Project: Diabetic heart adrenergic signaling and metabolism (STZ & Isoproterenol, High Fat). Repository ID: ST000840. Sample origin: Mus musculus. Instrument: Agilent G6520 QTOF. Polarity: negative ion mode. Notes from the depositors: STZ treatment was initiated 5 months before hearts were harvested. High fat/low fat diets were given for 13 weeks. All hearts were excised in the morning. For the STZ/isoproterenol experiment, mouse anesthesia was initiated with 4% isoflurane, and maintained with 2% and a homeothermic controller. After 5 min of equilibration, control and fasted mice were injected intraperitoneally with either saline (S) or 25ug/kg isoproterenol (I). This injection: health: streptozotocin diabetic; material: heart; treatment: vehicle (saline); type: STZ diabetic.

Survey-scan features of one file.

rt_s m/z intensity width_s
1868 593.547 1.1e3 83
1868 873.564 1.1e3 6
1868 753.450 9.1e2 32
1869 700.471 1.5e3 169
1869 600.211 1.2e3 99
1870 280.222 9.2e2 78
1870 892.455 8.2e2 4
1871 938.965 9.7e2 201
1872 1159.952 9.5e2 215
1873 289.045 1.1e3 94
1873 407.139 1.0e3 161
1873 779.504 9.1e2 40
1875 802.534 1.5e3 51
1875 701.463 1.1e3 37
1876 778.511 2.3e3 74
1876 839.530 9.5e2 22
1879 248.961 1.3e3 24
1879 257.911 8.2e2 31
1880 798.509 8.2e2 44
1884 768.494 9.9e2 8
1885 631.524 8.4e2 18
1887 233.032 9.9e2 66
1887 898.574 8.7e2 79
1887 798.498 8.1e2 10
1888 872.557 4.3e3 101
1889 1024.326 9.3e2 54
1889 752.497 9.2e2 7
1889 380.959 8.2e2 53
1890 592.544 2.2e3 134
1890 781.469 1.1e3 30
1891 280.223 9.4e2 24
1893 823.532 1.2e3 29
1894 873.558 1.3e3 72
1894 289.042 1.1e3 17
1895 808.551 3.4e3 84
1895 865.541 1.2e3 22
1895 247.038 1.0e3 11
1895 479.158 8.3e2 23
1897 422.213 8.2e2 28
1897 867.540 8.1e2 26
1899 863.525 3.9e3 118
1899 840.541 2.4e3 85
1899 878.559 9.8e2 37
1900 817.545 8.3e2 24
1901 745.458 1.5e3 87
1901 866.538 1.3e3 59
1902 782.472 8.5e2 62
1903 755.460 1.5e3 61
1905 789.519 1.4e3 6
1906 289.045 9.2e2 11
1907 232.913 8.9e2 12
1908 897.572 2.0e3 84
1908 198.943 9.9e2 17
1908 781.472 9.9e2 15
1908 465.104 9.8e2 19
1908 753.471 9.3e2 27
1908 327.219 8.8e2 21
1909 248.962 1.2e3 11
1909 958.211 8.1e2 8
1910 755.473 1.2e3 27
1910 232.911 9.8e2 88
1912 867.545 8.7e2 26
1915 593.548 1.0e3 25
1916 866.539 1.3e3 51
1917 793.556 8.8e2 6
1919 752.499 1.6e3 70
1919 825.567 8.7e2 75
1921 146.019 9.5e2 155
1922 247.033 1.1e3 37
1922 755.486 9.4e2 20
1923 754.508 1.4e3 62
1923 230.972 9.2e2 23
1924 699.469 3.4e3 156
1924 465.107 9.4e2 50
1924 825.561 8.8e2 23
1924 327.215 8.1e2 12
1925 698.489 2.2e3 124
1925 1023.325 1.5e3 77
1925 211.068 1.4e3 199
1925 803.539 8.9e2 9
1925 842.527 8.7e2 22
1926 810.511 1.2e3 21
1926 818.560 1.2e3 24
1927 771.527 9.3e2 27
1928 816.542 2.3e3 70
1929 848.550 3.7e3 64
1929 727.497 1.5e3 60
1929 758.483 9.9e2 50
1930 725.487 4.5e3 69
1930 878.552 1.1e3 23
1932 208.058 8.2e2 25
1933 822.532 4.3e3 66
1933 721.451 1.6e3 60
1933 1024.327 1.4e3 44
1934 778.528 1.8e3 57
1934 770.538 1.4e3 65
1935 817.557 1.4e3 37
1935 636.185 9.3e2 48
1936 761.501 4.3e3 70
1936 784.553 3.4e3 58
1937 780.535 8.6e2 41
1938 726.490 2.8e3 71
1938 289.043 1.0e3 10
1938 330.963 8.2e2 120
1940 762.501 1.5e3 86
1940 786.527 8.8e2 19
1941 771.532 8.9e2 22
1942 804.544 1.3e3 97
1942 819.589 1.2e3 7
1943 672.500 1.0e3 11
1943 786.503 8.9e2 9
1944 802.544 2.0e3 126
1945 849.528 1.2e3 7
1946 681.540 1.0e3 32
1947 777.525 1.4e3 74
1947 232.988 1.1e3 25
1947 198.943 1.1e3 64
1948 612.488 1.1e3 71
1948 803.549 1.1e3 88
1948 812.497 9.8e2 10
1948 880.558 8.9e2 74
1949 746.483 8.5e2 35
1949 805.543 8.4e2 33
1952 808.535 1.1e3 11
1953 842.525 8.8e2 14
1954 793.535 1.9e3 19
1954 442.116 1.2e3 32
1954 882.547 1.2e3 72
1954 208.061 8.3e2 16
1955 863.518 1.2e3 9
1955 908.563 1.0e3 15
1956 519.090 1.2e3 136
1956 806.548 1.2e3 8
1956 289.043 1.1e3 12
1956 817.565 1.0e3 13
1957 248.960 1.3e3 72
1957 256.222 8.7e2 49
1959 848.519 2.4e3 9
1959 422.216 8.3e2 17
1960 232.911 1.3e3 37
1960 849.504 1.1e3 12
1961 912.534 9.0e2 69
1963 818.558 1.0e3 17
1963 808.534 8.7e2 9
1964 247.033 1.2e3 49
1964 786.502 8.5e2 15
1965 631.520 1.5e3 80
1965 849.495 1.5e3 11
1967 280.222 1.1e3 88
1968 668.549 1.3e3 129
1968 285.085 1.2e3 155
1969 289.048 8.6e2 11
1970 422.211 9.1e2 26
1970 141.008 8.2e2 17
1971 908.571 1.5e3 50
1971 909.552 1.1e3 11
1972 874.494 8.5e2 19
1975 848.498 2.6e3 10
1976 906.587 9.5e2 66
1977 675.454 1.1e3 58
1977 818.555 1.0e3 18
1977 711.914 8.4e2 65
1978 699.485 1.5e3 29
1978 275.092 1.0e3 138
1980 681.540 1.1e3 15
1981 868.545 9.1e2 11
1981 806.548 8.3e2 6
1982 821.548 1.1e3 23
1982 865.544 1.1e3 38
1983 890.527 1.2e3 19
1984 842.514 9.3e2 69
1986 840.507 1.3e3 37
1986 669.552 8.1e2 35
1988 866.528 2.2e3 46
1988 600.210 9.3e2 37
1990 211.068 1.6e3 73
1990 208.059 8.1e2 24
1991 867.531 1.2e3 46
1991 325.017 9.6e2 78
1991 289.046 9.3e2 35
1992 618.564 1.0e3 8
1994 465.110 9.9e2 39
1996 871.564 1.3e3 59
1996 777.531 9.4e2 10
1996 136.928 9.0e2 44
1997 636.186 9.1e2 95
1999 874.499 1.2e3 25
2000 672.506 1.3e3 71
2000 803.546 9.8e2 37
2001 840.505 1.1e3 10
2002 820.560 1.3e3 33
2003 873.559 9.5e2 58
2006 146.020 1.0e3 74
2007 247.033 1.1e3 53
2007 786.508 8.8e2 26
2007 867.537 8.1e2 26
2008 874.502 1.1e3 9
2008 864.522 1.0e3 12
2009 894.585 1.5e3 93
2009 327.220 1.0e3 12
